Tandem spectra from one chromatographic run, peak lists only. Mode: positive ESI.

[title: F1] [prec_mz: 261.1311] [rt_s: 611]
80.9460[1200]
86.0942[1155]
179.0989[1245]
190.9910[933]
196.8967[1111]
205.0527[800]
216.1050[1155]
219.0358[889]
219.0808[711]
219.1081[1823]
219.1420[2000]
219.9829[978]
231.0259[1422]
261.1320[10000]

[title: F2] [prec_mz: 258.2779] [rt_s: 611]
130.0551[1234]
170.0704[1278]
174.9245[1013]
183.9208[1190]
191.9708[1630]
195.9650[881]
206.0310[1101]
207.8788[1146]
215.8828[1278]
222.8936[1057]
243.8978[1498]
256.2741[1057]
256.2924[1190]
258.2767[10000]

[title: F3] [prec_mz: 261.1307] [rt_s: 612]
82.0289[720]
113.0571[863]
136.1183[720]
137.8964[792]
140.0603[1151]
159.0031[1079]
179.0679[1079]
182.8813[899]
194.9350[684]
210.8883[1547]
219.0814[1079]
235.1451[612]
239.8093[576]
261.1318[10000]

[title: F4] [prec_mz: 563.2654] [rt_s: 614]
179.0444[252]
184.0750[305]
203.0428[220]
308.0916[241]
369.3303[193]
415.1945[198]
430.2062[262]
431.2264[252]
459.2495[278]
474.2039[268]
489.2150[407]
490.2442[284]
504.2511[1007]
563.2637[10000]

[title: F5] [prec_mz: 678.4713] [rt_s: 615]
81.0721[329]
124.9975[488]
184.0067[297]
184.0729[10000]
185.0767[1061]
199.0739[319]
283.2092[350]
349.2149[913]
435.3044[531]
450.2791[361]
466.9826[308]
547.5988[308]
577.5027[350]
678.4768[8682]

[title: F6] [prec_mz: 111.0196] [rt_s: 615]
78.9775[1528]
83.9969[1306]
84.9910[796]
87.0000[1179]
88.0033[10000]
88.0246[1083]
89.0008[2421]
96.0075[1688]
97.0098[5063]
97.9956[1720]
99.0147[2166]
100.0130[6499]
101.0092[1528]
106.0185[1115]

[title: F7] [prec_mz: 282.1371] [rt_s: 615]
86.0985[3523]
111.0801[3999]
113.1370[2856]
200.0853[2856]
200.8740[4285]
207.0908[5144]
222.1118[3429]
226.0997[3429]
233.2825[3523]
242.1248[3142]
243.1172[2856]
243.8595[2856]
250.1340[3046]
252.1276[10000]

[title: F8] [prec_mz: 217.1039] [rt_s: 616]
91.0982[673]
115.0210[673]
133.9306[1169]
151.9393[614]
151.9710[731]
176.9536[643]
191.9621[1053]
201.1729[818]
206.1271[526]
215.1413[673]
217.1044[10000]

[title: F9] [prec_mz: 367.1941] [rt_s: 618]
145.1017[1094]
165.0227[469]
218.0535[406]
227.0522[406]
237.0728[438]
241.1028[422]
242.8858[516]
266.0374[469]
294.1104[531]
295.1974[547]
365.1397[625]
365.1677[484]
365.2690[625]
367.1954[10000]

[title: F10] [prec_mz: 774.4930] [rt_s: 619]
107.0928[648]
137.0601[1205]
137.1348[596]
184.0745[2253]
249.1844[958]
277.1784[5439]
278.1861[1010]
339.2878[1632]
615.4587[4365]
616.4670[2422]
633.4891[842]
634.4837[648]
756.4844[764]
774.4926[10000]

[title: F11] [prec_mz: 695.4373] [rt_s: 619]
89.0603[1115]
137.0647[1046]
184.0733[2996]
185.0776[1219]
267.0592[1324]
341.0983[1289]
351.2230[1255]
367.1914[10000]
368.1989[4006]
529.0242[1115]
531.8362[1428]
651.3235[1185]
691.9555[1115]
692.4869[3171]

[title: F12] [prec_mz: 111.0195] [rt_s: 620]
78.9987[1154]
79.9948[1111]
83.9971[4187]
87.0036[1624]
88.0048[4146]
89.0039[3120]
90.9455[983]
91.0040[1154]
97.0095[10000]
99.0108[1367]
100.0125[4871]
100.0513[1453]
106.0144[5000]
109.0171[4744]

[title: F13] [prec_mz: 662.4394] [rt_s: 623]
137.1336[539]
168.9939[496]
183.1383[583]
339.2847[656]
358.1550[875]
359.1570[627]
379.2750[612]
518.3838[685]
521.4203[10000]
522.4218[1705]
594.1207[641]
644.4213[845]
645.4308[1443]
662.4393[6528]

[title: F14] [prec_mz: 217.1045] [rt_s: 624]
82.9464[757]
83.0837[676]
134.9613[486]
156.9407[973]
174.9426[649]
176.9716[1162]
193.9940[622]
194.9834[865]
217.1023[10000]

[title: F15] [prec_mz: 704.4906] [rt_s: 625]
184.0044[228]
184.0721[10000]
185.0759[1028]
218.9362[221]
265.0954[193]
309.1126[207]
322.1702[235]
349.7003[207]
519.3959[221]
539.6719[400]
613.9169[303]
684.4257[200]
702.5054[338]
704.4891[2944]

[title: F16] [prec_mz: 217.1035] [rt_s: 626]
84.9593[653]
133.9312[837]
135.9221[388]
139.9974[490]
151.9404[1306]
153.9160[367]
174.9553[1857]
191.1127[653]
200.1144[428]
206.0788[694]
217.1052[10000]

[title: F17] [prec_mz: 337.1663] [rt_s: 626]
85.0981[828]
154.9942[1871]
161.0982[951]
166.9872[828]
167.0146[1135]
189.0023[3467]
191.0079[1687]
199.0004[1135]
211.0020[981]
215.9870[889]
227.0389[1350]
280.0864[920]
280.1455[1013]
337.1655[10000]

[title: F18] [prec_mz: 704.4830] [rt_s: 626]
86.0972[199]
88.8743[199]
111.0187[205]
125.0003[332]
166.0638[259]
184.0733[10000]
185.0765[850]
284.1129[241]
287.1544[199]
350.2661[217]
379.2839[296]
425.7907[205]
702.4586[368]
704.4917[3787]

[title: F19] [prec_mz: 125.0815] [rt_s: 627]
80.0453[4915]
84.0448[3160]
84.9579[7897]
112.9510[4737]
115.0274[5267]
115.9629[10000]
116.9715[4737]

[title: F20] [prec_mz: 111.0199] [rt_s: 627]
78.9989[10000]
83.9967[4175]
87.0010[3401]
87.9857[1495]
88.0045[9897]
89.0021[1031]
96.9821[1753]
97.0103[1443]
97.9998[4124]
100.0124[6909]
100.9953[1289]
106.0153[1237]
109.0176[1443]
111.0185[3196]

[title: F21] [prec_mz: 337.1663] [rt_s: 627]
131.0010[1835]
152.9716[1315]
185.0127[1804]
185.0436[1284]
189.0066[2111]
191.0020[1315]
197.0137[1437]
198.9987[2690]
203.0177[1315]
217.0420[1621]
223.0958[1345]
251.0696[1591]
335.1487[1315]
337.1663[10000]

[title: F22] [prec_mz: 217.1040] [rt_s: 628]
98.9702[873]
130.9953[648]
132.0776[789]
135.9256[479]
174.9379[958]
176.9556[479]
198.1264[930]
217.1051[10000]

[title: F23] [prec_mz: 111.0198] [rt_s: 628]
77.9982[1526]
78.9995[5312]
84.9939[2034]
87.0034[1864]
88.0035[7061]
88.9994[1752]
93.0021[2260]
96.9697[1356]
97.0097[10000]
97.9778[1582]
98.0080[3843]
100.0133[1299]
102.9156[2373]
106.0157[3843]

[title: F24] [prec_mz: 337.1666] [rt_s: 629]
115.0731[925]
150.9834[1003]
156.0743[848]
168.9589[900]
170.9977[1003]
181.0295[823]
184.9907[1028]
189.0063[1799]
213.0164[848]
225.0442[1003]
316.6866[951]
335.1620[1697]
335.2009[1337]
337.1687[10000]

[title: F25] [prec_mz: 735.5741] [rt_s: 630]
166.0842[397]
177.0298[692]
184.0731[4993]
308.0749[397]
319.1957[423]
339.2255[563]
379.2788[10000]
380.2826[2908]
381.2875[525]
496.3069[435]
556.3068[410]
580.4534[410]
599.4904[397]
735.5787[986]

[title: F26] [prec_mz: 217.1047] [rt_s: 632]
87.0481[565]
90.9476[565]
93.0682[565]
135.9264[1230]
147.9702[504]
158.8871[706]
170.1522[726]
176.9498[826]
177.0128[766]
179.9412[706]
191.9740[625]
192.9666[585]
205.8805[524]
217.1042[10000]

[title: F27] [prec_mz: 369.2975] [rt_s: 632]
133.0987[593]
158.9745[864]
170.0462[741]
213.8538[815]
218.8681[617]
227.0615[938]
258.0349[568]
268.3008[642]
294.0091[667]
346.0079[889]
349.7527[741]
351.1249[593]
351.2974[864]
369.2975[10000]

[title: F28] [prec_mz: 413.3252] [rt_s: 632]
95.0852[623]
118.9194[601]
140.0585[579]
172.0441[824]
280.9927[936]
296.1750[601]
298.1106[623]
337.2003[1047]
343.1646[869]
366.2021[601]
387.8598[668]
391.8533[713]
392.7751[623]
413.3218[10000]

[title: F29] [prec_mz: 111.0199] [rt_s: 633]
78.9989[1870]
79.9965[1003]
82.9977[677]
83.9966[1599]
88.0045[10000]
89.0017[1708]
93.0010[1409]
97.0087[2168]
97.9987[1544]
100.0111[3145]
101.0086[1030]
106.0113[2195]
109.0202[1544]
111.0211[596]

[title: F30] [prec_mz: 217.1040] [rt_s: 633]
116.1104[503]
133.9340[644]
135.9261[684]
140.0070[604]
153.9431[644]
156.8844[543]
160.9613[342]
174.9576[1147]
176.9517[1066]
182.0212[382]
184.9313[483]
194.8634[423]
194.9737[282]
217.1046[10000]

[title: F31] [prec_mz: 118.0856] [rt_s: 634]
97.0294[460]
118.0855[10000]

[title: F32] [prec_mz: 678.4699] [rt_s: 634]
86.0962[595]
124.9990[931]
130.0492[310]
184.0730[10000]
185.0767[802]
255.1798[293]
260.9451[284]
323.9612[276]
349.2730[259]
350.3042[276]
437.1956[259]
535.4145[379]
603.5416[362]
678.4765[5586]

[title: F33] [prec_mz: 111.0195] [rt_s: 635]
78.0003[3237]
78.9996[2571]
83.9952[2571]
87.0023[3142]
88.0034[10000]
93.0005[1333]
97.0099[1666]
97.9969[1714]
98.0105[1428]
98.9966[1523]
100.0106[5762]
101.9489[1095]

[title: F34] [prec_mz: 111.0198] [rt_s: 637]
78.9988[5483]
83.9990[1925]
84.9955[1255]
87.0047[1548]
88.0039[10000]
93.0006[1213]
97.0085[9331]
98.0069[2134]
99.0978[1548]
100.0118[5815]
101.0105[1171]
106.0082[1674]
109.0196[963]
111.0170[963]

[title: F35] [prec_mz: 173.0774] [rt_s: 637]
116.9244[623]
130.0617[1221]
132.8823[598]
133.9345[571]
173.0783[10000]

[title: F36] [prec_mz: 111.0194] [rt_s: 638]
78.9983[3232]
79.9963[1055]
88.0049[10000]
88.0247[1428]
89.0009[1021]
91.0092[1088]
96.9896[1157]
97.0089[5239]
98.0053[1531]
100.0118[5273]
101.0135[2483]
106.0151[2856]
109.0171[5239]

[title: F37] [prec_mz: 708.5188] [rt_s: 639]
117.0963[239]
124.9988[368]
143.1453[213]
184.0292[245]
184.0725[10000]
185.0702[464]
197.0788[206]
395.1899[161]
458.7581[232]
524.3796[219]
642.0324[168]
705.5827[310]
706.4928[161]
708.5194[5063]

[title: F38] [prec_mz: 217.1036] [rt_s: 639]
85.0275[567]
115.9606[324]
126.9662[567]
131.0693[445]
133.9281[1519]
153.9403[344]
158.0120[749]
159.0934[324]
174.8941[304]
174.9602[688]
174.9891[263]
195.0023[344]
197.9855[607]
217.1040[10000]

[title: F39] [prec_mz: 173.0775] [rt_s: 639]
89.9400[776]
119.9705[1035]
133.9266[603]
147.0240[1149]
149.9837[345]
151.9362[546]
152.9719[1063]
154.0346[603]
173.0781[10000]

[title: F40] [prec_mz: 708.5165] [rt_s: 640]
124.9973[215]
183.9013[232]
184.0725[10000]
185.0738[899]
213.0544[188]
337.3091[182]
437.8507[182]
519.3798[204]
541.1091[182]
563.5393[193]
705.5161[425]
705.5837[237]
706.4915[204]
708.5208[4446]

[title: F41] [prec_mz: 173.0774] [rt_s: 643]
109.0274[653]
130.0655[854]
130.9535[503]
133.9300[1055]
142.9533[427]
153.0294[1332]
168.9378[754]
171.0768[452]
173.0775[10000]

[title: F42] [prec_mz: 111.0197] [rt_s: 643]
78.9984[4854]
83.9949[3110]
87.0031[1192]
88.0043[10000]
91.0086[1047]
92.9749[1133]
97.0096[8809]
98.0000[988]
99.0108[756]
100.0108[5146]
101.0108[1192]
106.0157[2761]
109.0170[5552]
111.0196[1133]

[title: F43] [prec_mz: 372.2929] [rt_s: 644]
76.0203[1389]
131.0849[815]
133.0765[906]
268.2973[2085]
275.1102[786]
282.2435[786]
284.9963[876]
326.2810[2386]
341.1199[815]
350.2601[846]
353.2120[815]
354.2754[876]
355.2637[1238]
372.2917[10000]

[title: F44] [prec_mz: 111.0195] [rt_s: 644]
78.9976[3152]
79.0154[1261]
80.0016[1135]
83.9947[3025]
88.0051[10000]
91.0074[3782]
97.0094[5127]
97.9820[1177]
98.0003[3320]
100.0142[3530]
106.0148[3320]
107.0090[1344]
109.0141[2522]
111.0197[2522]

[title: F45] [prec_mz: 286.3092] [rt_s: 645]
85.1006[2432]
115.9628[1096]
156.1104[993]
158.9635[959]
175.1479[1061]
214.9283[1027]
216.9153[1884]
220.8629[1610]
227.0124[1199]
235.9012[1233]
256.8847[1335]
263.9024[1130]
284.3016[3562]
286.3130[10000]

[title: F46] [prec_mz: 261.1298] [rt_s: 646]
189.1644[684]
200.0754[1010]
235.8987[619]
246.8766[1010]
258.8076[1205]
261.1299[10000]

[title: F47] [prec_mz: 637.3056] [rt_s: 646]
134.0517[311]
147.1172[800]
181.0270[385]
239.0410[326]
304.6750[296]
337.0232[1414]
338.0237[318]
393.0910[1251]
525.1896[1406]
526.1840[303]
581.2466[5054]
582.2515[1851]
630.8364[296]
637.3078[10000]

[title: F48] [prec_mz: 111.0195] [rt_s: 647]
78.9997[4722]
79.9975[1343]
87.0021[3472]
88.0036[6992]
88.0233[1528]
92.0031[1389]
96.0072[1482]
97.0093[10000]
97.9995[2778]
99.0150[1713]
100.0132[6714]
101.0098[1436]
106.0139[2639]
109.0196[4307]

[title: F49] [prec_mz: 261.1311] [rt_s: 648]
80.9463[922]
126.0380[1107]
130.9129[849]
130.9363[738]
143.9641[812]
202.8737[812]
222.8604[775]
233.8753[1218]
241.2676[738]
243.1229[996]
259.2814[775]
261.1314[10000]

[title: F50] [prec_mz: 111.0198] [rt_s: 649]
78.0808[833]
78.9984[5708]
83.9951[895]
87.0036[5371]
88.0026[10000]
93.0044[926]
97.0099[6079]
97.9973[2314]
100.0099[2839]
101.0121[1111]
106.0070[1389]
108.9511[1019]
109.0137[1482]
109.0312[864]

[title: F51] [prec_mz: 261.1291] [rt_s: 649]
122.0608[997]
140.1348[1030]
157.1383[498]
179.0921[731]
192.9041[864]
204.8731[565]
258.2806[997]
261.1295[10000]

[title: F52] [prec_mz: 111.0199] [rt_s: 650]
78.9983[5713]
82.9968[1597]
83.9977[1807]
84.9914[1302]
88.0038[8447]
89.0017[798]
90.0077[1344]
97.0084[10000]
97.9996[3655]
100.0124[7017]
105.9957[1765]
106.0117[3486]
109.0175[3865]
111.0178[2395]

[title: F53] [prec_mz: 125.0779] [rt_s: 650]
78.0323[1464]
83.0604[2134]
84.0132[1342]
84.9584[1220]
101.9514[2013]
107.0629[1342]
115.0292[2256]
115.9635[5000]
116.9695[1464]
118.9696[1585]
125.0750[10000]

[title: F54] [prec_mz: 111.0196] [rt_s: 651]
78.9982[978]
79.0191[1703]
79.9955[2211]
83.9984[2319]
88.0043[8843]
90.0526[1957]
91.0056[1160]
97.0102[5908]
97.9995[2610]
98.9983[1268]
100.0117[10000]
106.0146[1087]
109.0177[3950]

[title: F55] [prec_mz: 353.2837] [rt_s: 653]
101.0410[581]
113.0526[516]
126.9887[667]
130.9807[559]
177.0061[645]
220.1117[495]
227.1258[516]
239.1502[624]
295.1927[602]
331.3108[1118]
351.1469[538]
351.1913[495]
351.2441[796]
353.2833[10000]

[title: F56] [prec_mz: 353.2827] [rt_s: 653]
85.1034[996]
139.9967[1070]
180.8773[1365]
184.9823[996]
188.1390[1033]
209.1136[1218]
212.0701[1218]
230.1120[1033]
249.1546[1365]
292.9332[1624]
331.1730[1439]
351.2295[2656]
351.2643[2140]
353.2866[10000]

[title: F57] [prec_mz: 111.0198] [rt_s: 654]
78.9986[2134]
79.9942[790]
83.9961[1146]
87.0031[1305]
88.0034[8579]
89.0001[909]
96.0140[1265]
97.0102[10000]
98.0009[1226]
98.9973[1028]
100.0113[5337]
106.0118[1146]
109.0178[7153]
111.0196[1265]

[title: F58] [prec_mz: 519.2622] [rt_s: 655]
227.0122[530]
251.0492[583]
251.1463[883]
260.0016[530]
354.0807[477]
363.1758[548]
392.7900[530]
439.7294[495]
475.2942[477]
516.3557[512]
516.4004[1749]
517.3138[459]
517.3939[1466]
519.2623[10000]

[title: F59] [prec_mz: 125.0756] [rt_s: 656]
84.9600[3311]
103.9435[1793]
112.9467[1311]
115.9613[7378]
116.9710[1448]
125.0757[10000]

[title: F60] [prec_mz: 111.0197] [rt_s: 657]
75.9790[956]
78.9988[4065]
83.0577[797]
84.9948[1355]
88.0030[10000]
97.0083[7847]
98.0000[3069]
99.0118[717]
100.0123[4463]
101.0076[2231]
101.8508[1514]
106.0142[3545]
107.0130[1315]
109.0159[3506]

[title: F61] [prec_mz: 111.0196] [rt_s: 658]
79.0002[2561]
80.0381[634]
83.9973[1240]
87.8917[744]
88.0038[7988]
97.0088[10000]
98.0052[1460]
100.0133[5591]
100.9850[717]
101.0101[881]
106.9745[441]
107.0152[937]
109.0194[5591]
111.0193[1185]

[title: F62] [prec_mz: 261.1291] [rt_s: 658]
109.1023[916]
118.9680[678]
135.0024[746]
159.8939[678]
206.9884[949]
208.9466[644]
259.1163[644]
261.1282[10000]

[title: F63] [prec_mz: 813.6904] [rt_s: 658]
124.9982[338]
184.0730[10000]
264.2678[1664]
341.3080[560]
627.5360[1173]
628.5427[414]
629.5460[239]
632.6370[427]
792.6749[262]
794.6888[577]
810.6078[389]
811.6226[279]
811.6762[575]
813.6881[1086]

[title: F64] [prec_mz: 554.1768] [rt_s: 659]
207.0303[1317]
223.0633[6450]
224.0644[1549]
225.0411[3425]
267.0016[1560]
281.0490[2751]
283.0343[1560]
285.0116[3035]
299.0639[2393]
355.0665[5122]
356.0695[2170]
371.0993[10000]
372.0996[2898]
373.0971[1844]

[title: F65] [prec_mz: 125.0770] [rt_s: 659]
84.9620[1111]
115.9616[4221]
116.9708[3555]
125.0793[10000]

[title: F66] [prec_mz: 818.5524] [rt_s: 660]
125.0004[508]
184.0733[10000]
185.0773[1022]
264.2652[217]
385.2784[212]
629.5377[301]
800.5692[217]
814.5401[193]
814.6985[1417]
815.5394[532]
815.6954[1855]
816.5591[334]
816.7038[697]
818.5572[1770]

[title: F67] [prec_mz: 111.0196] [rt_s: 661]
78.9989[1414]
79.9953[954]
83.9967[2014]
84.0138[954]
88.0040[10000]
89.0052[1731]
92.9999[1060]
95.9962[1555]
97.0088[6431]
98.0054[2898]
100.0118[5723]
101.0084[1343]
109.0167[1943]
111.0168[2686]

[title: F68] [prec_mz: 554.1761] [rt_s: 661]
207.0361[1458]
223.0639[8066]
224.0647[2781]
225.0423[2576]
265.0178[1593]
285.0091[3052]
299.0547[4136]
337.1965[1526]
355.0684[6982]
356.0686[1526]
371.0957[10000]
372.0957[3389]
373.0932[1526]
393.9906[1526]

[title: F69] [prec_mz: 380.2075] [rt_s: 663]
170.9930[1160]
181.0230[1212]
184.9835[1134]
189.0036[980]
195.0663[1366]
199.0024[1057]
339.1806[10000]
340.1811[2449]
341.1770[1392]
342.1950[1185]
357.1884[9150]
358.2014[2217]
359.1850[4045]
380.2039[1185]

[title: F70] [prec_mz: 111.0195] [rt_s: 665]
78.9983[4426]
79.9962[1666]
83.9946[2708]
88.0035[10000]
89.0035[2551]
93.0697[1562]
97.0098[5156]
97.9992[3438]
100.0141[7603]
101.0125[1146]
102.9556[938]
106.0135[2031]
109.0178[3333]

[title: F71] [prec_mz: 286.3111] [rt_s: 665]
85.0993[1261]
116.9692[1093]
134.9997[1261]
146.1035[1387]
186.1454[1428]
230.8976[1050]
243.8885[1638]
261.8929[2354]
263.8952[2563]
268.3015[1387]
268.9626[1261]
279.9020[1302]
280.9028[1387]
286.3116[10000]

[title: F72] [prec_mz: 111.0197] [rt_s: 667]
78.9990[3914]
79.9958[1478]
83.9969[2827]
84.9928[1305]
88.0037[10000]
89.0006[1913]
91.0070[1044]
97.0090[7695]
98.0088[1392]
100.0116[9697]
101.0142[1218]
101.0547[1478]
102.9532[1000]
109.0212[1957]

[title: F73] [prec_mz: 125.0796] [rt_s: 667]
83.0595[6293]
84.9581[9628]
115.9642[10000]
116.9712[5927]
117.9578[3332]

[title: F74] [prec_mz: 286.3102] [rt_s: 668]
173.1523[759]
207.9955[854]
210.8917[886]
230.8696[1266]
233.8420[823]
234.9046[696]
243.8890[1171]
245.8782[1709]
251.9060[696]
261.8120[949]
261.8922[2754]
263.8956[823]
282.9006[886]
286.3098[10000]

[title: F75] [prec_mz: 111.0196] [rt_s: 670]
78.9983[2133]
79.9947[1360]
83.9960[2133]
88.0042[10000]
91.0093[1103]
97.0087[8862]
98.0002[5220]
100.0135[4927]
100.9920[956]
101.0087[845]
106.0157[1287]
109.0189[2169]
111.0189[956]

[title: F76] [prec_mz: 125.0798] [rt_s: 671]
83.0616[1575]
107.0598[1454]
115.9377[1818]
115.9632[6424]
116.9703[5391]
117.9638[1091]
125.0792[10000]

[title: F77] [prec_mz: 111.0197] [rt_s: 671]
78.9982[3789]
79.9961[1180]
83.9955[931]
88.0032[6616]
89.0001[2299]
92.9974[994]
97.0089[10000]
97.1288[404]
98.0098[2732]
100.0110[3757]
106.0011[1118]
107.0109[714]
109.0183[3044]
111.0198[1180]

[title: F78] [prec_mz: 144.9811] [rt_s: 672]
85.0378[1024]
116.9687[853]
117.9590[785]
121.9640[7612]
123.9528[580]
123.9728[922]
127.0378[682]
128.9602[956]
131.9601[10000]
133.9579[1058]
144.9797[7441]

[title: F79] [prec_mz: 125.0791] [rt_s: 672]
84.0353[861]
92.9484[861]
102.0330[1498]
115.9608[1948]
116.9719[6255]
118.9670[637]
125.0816[10000]

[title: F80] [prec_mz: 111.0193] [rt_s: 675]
78.9992[4336]
79.9979[1675]
83.9954[3005]
88.0034[10000]
90.9957[1133]
97.0084[6304]
98.0001[4187]
100.0115[4531]
101.0088[1281]
105.9911[1182]
106.0178[1724]
109.0145[1724]

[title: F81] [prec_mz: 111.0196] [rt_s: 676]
78.9985[3760]
83.9952[950]
88.0036[5498]
91.0089[1116]
92.9010[537]
96.9765[950]
97.0091[7769]
98.0057[3347]
98.9979[1528]
100.0108[3843]
101.9450[1157]
109.0196[10000]
111.0211[1447]

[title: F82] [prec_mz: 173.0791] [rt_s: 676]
130.0615[1559]
130.9359[806]
133.9296[1049]
137.9647[538]
142.9497[645]
151.9378[779]
153.9590[806]
173.0784[10000]

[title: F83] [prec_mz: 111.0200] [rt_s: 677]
78.9979[2817]
79.9980[1906]
83.9966[1188]
88.0043[10000]
89.0024[1658]
91.0030[580]
93.0013[1603]
94.0011[829]
97.0073[5854]
97.9963[994]
100.0123[4531]
101.0090[773]
106.0146[1658]
109.0157[2515]

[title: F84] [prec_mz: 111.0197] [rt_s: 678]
78.0014[2358]
78.9995[8203]
88.0050[10000]
89.0013[2871]
91.0036[1794]
93.9972[1794]
97.0114[7075]
98.0095[1333]
98.9942[1230]
99.9742[1333]
100.0120[5229]
106.0135[5229]
107.0125[1436]
109.0171[5127]

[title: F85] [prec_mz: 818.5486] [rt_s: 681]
125.0001[552]
184.0721[10000]
185.0756[687]
629.5431[217]
796.7150[128]
800.5996[113]
814.6888[329]
815.5749[206]
815.6419[169]
815.6913[888]
816.4641[108]
816.5576[243]
816.7074[284]
818.5538[2969]

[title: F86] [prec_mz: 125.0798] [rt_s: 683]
78.0320[1640]
80.0496[2891]
101.9467[1796]
115.9611[7032]
125.0784[10000]

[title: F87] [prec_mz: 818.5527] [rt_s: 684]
86.0949[177]
184.0728[10000]
185.0758[581]
339.2868[193]
629.5420[218]
630.5560[242]
814.5463[202]
814.6891[836]
815.5455[245]
815.6349[193]
815.6996[1086]
816.5726[309]
816.7031[529]
818.5607[2032]

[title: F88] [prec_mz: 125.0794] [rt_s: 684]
83.0622[10000]
84.0544[4285]
115.9612[6858]
116.9716[2856]
122.0228[3572]

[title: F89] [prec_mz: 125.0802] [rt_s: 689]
78.0333[10000]
83.0552[5344]
87.0229[3276]
106.0287[4311]
115.9648[9141]
116.9695[8793]

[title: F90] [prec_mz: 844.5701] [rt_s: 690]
124.9987[412]
184.0730[10000]
185.0758[258]
262.8472[242]
655.5692[428]
656.5673[714]
661.6099[275]
806.5647[368]
824.5830[253]
840.5748[582]
840.6711[390]
841.5631[577]
842.5173[368]
844.5676[4241]

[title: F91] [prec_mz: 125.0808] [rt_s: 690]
78.0327[1031]
83.0570[1186]
102.9548[773]
112.9494[1083]
115.9629[4383]
116.9722[2268]
125.0789[10000]

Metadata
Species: Mus musculus
MS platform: maXis
Preparation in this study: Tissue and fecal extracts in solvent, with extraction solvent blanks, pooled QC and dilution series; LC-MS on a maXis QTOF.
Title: CalTech murine model autism study
Repository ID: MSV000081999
